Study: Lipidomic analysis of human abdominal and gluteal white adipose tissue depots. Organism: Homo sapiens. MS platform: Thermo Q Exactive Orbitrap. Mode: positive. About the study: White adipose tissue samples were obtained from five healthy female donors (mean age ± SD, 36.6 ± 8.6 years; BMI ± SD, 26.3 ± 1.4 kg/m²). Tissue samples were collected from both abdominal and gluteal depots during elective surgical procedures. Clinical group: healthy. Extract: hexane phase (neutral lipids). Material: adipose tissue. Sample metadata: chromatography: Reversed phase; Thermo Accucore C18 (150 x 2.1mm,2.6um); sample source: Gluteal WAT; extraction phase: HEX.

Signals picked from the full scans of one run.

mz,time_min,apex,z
558.858,12.93,7.0e4,-
505.353,12.93,6.7e4,-
474.380,12.93,6.2e4,-
385.235,12.93,6.1e4,-
419.352,12.98,1.0e6,1
531.478,12.98,8.7e5,1
562.520,12.98,5.3e5,1
279.180,12.98,8.2e4,-
456.141,12.98,8.2e4,-
590.553,12.98,7.9e4,-
943.738,12.98,7.4e4,-
494.831,12.98,6.9e4,-
837.738,12.98,6.5e4,-
514.410,12.98,5.8e4,-
396.907,13.02,8.0e4,-
836.771,13.02,7.7e4,-
252.997,13.02,6.7e4,-
640.553,13.06,1.0e5,-
349.061,13.06,9.6e4,-
429.122,13.06,6.0e4,-
591.397,13.11,1.9e5,-
530.516,13.11,1.3e5,-
709.826,13.11,8.0e4,-
728.606,13.11,7.6e4,-
546.832,13.11,7.5e4,-
268.199,13.11,6.2e4,-
461.830,13.15,9.3e4,-
535.473,13.15,9.3e4,-
704.010,13.15,6.8e4,-
337.235,13.20,6.1e4,-
283.227,13.24,6.8e4,-
719.855,13.24,6.2e4,-
651.533,13.29,1.7e5,-
646.576,13.29,1.7e5,-
536.167,13.29,1.4e5,-
270.280,13.29,8.3e4,-
725.520,13.29,7.5e4,-
253.180,13.29,7.4e4,-
742.620,13.33,1.1e5,-
808.668,13.33,9.0e4,-
288.254,13.33,6.3e4,-
687.535,13.38,7.0e5,-
603.534,13.38,6.3e5,1
666.604,13.38,6.1e5,1
711.514,13.38,5.1e5,-
682.578,13.38,4.1e5,-
728.581,13.38,2.9e5,-
596.610,13.38,2.6e5,-
698.592,13.38,2.5e5,-
703.509,13.38,2.0e5,-
818.189,13.38,1.8e5,1
756.638,13.38,1.8e5,-
703.547,13.38,1.8e5,-
798.682,13.38,1.1e5,-
261.111,13.38,8.5e4,-
255.160,13.38,7.6e4,-
701.410,13.38,6.5e4,-
339.289,13.42,1.2e6,1
407.284,13.42,1.4e5,-
782.651,13.42,1.4e5,-
824.699,13.42,1.0e5,-
683.501,13.46,3.2e5,-
521.382,13.46,2.9e5,1
702.489,13.46,2.6e5,-
341.305,13.46,1.9e5,-
649.482,13.46,1.5e5,-
454.293,13.46,9.7e4,-
550.418,13.46,8.4e4,-
817.573,13.46,8.2e4,-
446.889,13.46,7.7e4,-
513.420,13.46,7.6e4,-
553.392,13.46,7.2e4,-
359.205,13.46,7.0e4,-
537.357,13.46,6.9e4,-
577.519,13.51,1.0e6,1
661.520,13.51,9.5e5,1
313.274,13.51,8.7e5,1
685.498,13.51,8.6e5,1
656.562,13.51,5.8e5,1
595.531,13.51,2.8e5,-
753.487,13.51,2.3e5,-
675.470,13.51,2.2e5,-
677.495,13.51,1.8e5,-
493.351,13.51,1.6e5,-
529.462,13.51,1.6e5,-
665.591,13.51,1.2e5,-
429.261,13.51,9.3e4,-
257.100,13.51,9.0e4,-
813.658,13.55,1.1e5,-
783.613,13.55,9.0e4,-
266.173,13.55,7.5e4,-
315.253,13.55,7.1e4,-
394.302,13.60,1.6e5,-
852.796,13.60,1.3e5,-
591.497,13.64,1.4e6,1
586.542,13.64,5.4e5,-
659.480,13.64,1.8e5,-
607.471,13.64,1.6e5,-
352.246,13.64,1.4e5,-
551.503,13.64,1.2e5,-
